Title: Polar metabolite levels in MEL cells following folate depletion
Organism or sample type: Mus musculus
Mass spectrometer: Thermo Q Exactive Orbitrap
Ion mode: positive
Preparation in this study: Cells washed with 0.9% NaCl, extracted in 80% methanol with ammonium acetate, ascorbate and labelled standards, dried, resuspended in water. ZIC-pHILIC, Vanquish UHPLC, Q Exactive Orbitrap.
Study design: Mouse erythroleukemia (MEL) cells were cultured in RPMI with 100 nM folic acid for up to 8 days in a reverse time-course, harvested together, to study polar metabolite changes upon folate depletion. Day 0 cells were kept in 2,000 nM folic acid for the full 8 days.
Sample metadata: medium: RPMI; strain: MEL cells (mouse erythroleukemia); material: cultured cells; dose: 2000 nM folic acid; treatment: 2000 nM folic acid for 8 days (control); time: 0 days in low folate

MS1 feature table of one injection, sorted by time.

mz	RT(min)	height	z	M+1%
151.012	5.35	6.7e4	-	-
138.049	5.35	5.8e4	-	-
143.040	5.35	5.7e4	-	-
193.002	5.35	5.6e4	-	-
420.125	5.38	6.8e4	-	-
246.170	5.40	5.7e4	-	-
384.403	5.43	2.5e5	-	-
173.092	5.43	2.3e5	-	-
188.092	5.43	1.7e5	-	-
165.113	5.43	1.1e5	-	-
330.059	5.43	8.2e4	-	-
198.185	5.43	6.3e4	-	-
277.199	5.45	1.1e5	-	-
268.140	5.45	8.3e4	-	-
273.157	5.45	6.4e4	-	-
703.574	5.45	6.3e4	-	-
745.593	5.45	6.3e4	-	-
227.102	5.45	5.6e4	-	-
190.107	5.47	4.6e5	-	-
114.055	5.47	1.1e5	-	-
184.133	5.47	7.7e4	-	-
216.058	5.47	7.5e4	-	-
127.087	5.47	7.5e4	-	-
212.091	5.47	6.9e4	-	-
186.113	5.47	6.4e4	-	-
789.616	5.47	6.1e4	-	-
371.237	5.47	6.0e4	-	-
86.060	5.47	5.6e4	-	-
209.092	5.50	2.5e5	-	-
87.100	5.50	2.5e5	-	-
144.138	5.50	1.5e5	-	-
251.981	5.50	1.1e5	-	-
198.112	5.50	1.1e5	-	-
111.055	5.50	9.0e4	-	-
250.051	5.50	8.8e4	-	-
144.102	5.50	8.2e4	-	-
196.072	5.50	7.9e4	-	-
189.087	5.50	7.7e4	-	-
261.121	5.50	7.5e4	-	-
126.066	5.50	7.5e4	-	-
332.145	5.50	7.3e4	-	-
772.583	5.50	7.1e4	-	-
158.137	5.50	6.9e4	-	-
201.087	5.50	6.8e4	-	-
171.186	5.50	6.7e4	-	-
245.234	5.50	6.5e4	-	-
193.002	5.50	6.4e4	-	-
139.112	5.50	5.9e4	-	-
260.185	5.50	5.5e4	-	-
252.102	5.52	2.0e5	-	-
139.113	5.52	1.4e5	-	-
335.192	5.52	1.4e5	-	-
308.117	5.52	9.0e4	-	-
163.133	5.52	7.0e4	-	-
169.134	5.52	5.7e4	-	-
112.087	5.55	1.0e5	-	-
122.071	5.55	9.6e4	-	-
156.077	5.55	9.0e4	-	-
707.540	5.55	6.5e4	-	-
132.097	5.57	1.9e5	-	-
469.436	5.57	1.5e5	-	-
748.611	5.57	7.7e4	-	-
360.311	5.57	7.5e4	-	-
211.169	5.57	7.3e4	-	-
236.124	5.57	6.7e4	-	-
305.171	5.57	6.3e4	-	-
294.181	5.57	5.6e4	-	-
138.116	5.59	7.1e5	-	-
176.066	5.59	2.2e5	-	-
370.233	5.59	1.8e5	-	-
221.092	5.59	1.8e5	-	-
243.170	5.59	1.5e5	-	-
138.122	5.59	1.1e5	-	-
134.106	5.59	1.0e5	-	-
196.083	5.59	9.6e4	-	-
83.060	5.59	9.5e4	-	-
133.099	5.59	9.5e4	-	-
155.107	5.59	8.7e4	-	-
648.461	5.59	8.6e4	-	-
720.587	5.59	7.0e4	-	-
238.180	5.59	6.9e4	-	-
183.083	5.59	6.8e4	-	-
326.196	5.59	6.3e4	-	-
132.062	5.59	5.8e4	-	-
377.251	5.59	5.6e4	-	-
308.091	5.59	5.6e4	-	-
318.129	5.59	5.6e4	-	-
143.154	5.62	3.3e5	-	-
328.223	5.62	8.8e4	-	-
194.103	5.62	8.4e4	-	-
100.112	5.62	7.7e4	-	-
173.129	5.62	6.9e4	-	-
137.107	5.62	6.2e4	-	-
210.196	5.64	6.4e5	-	-
183.168	5.64	1.3e5	-	-
98.096	5.64	1.0e5	-	-
162.067	5.64	8.9e4	-	-
246.133	5.64	8.7e4	-	-
141.123	5.64	8.3e4	-	-
371.326	5.64	6.9e4	-	-
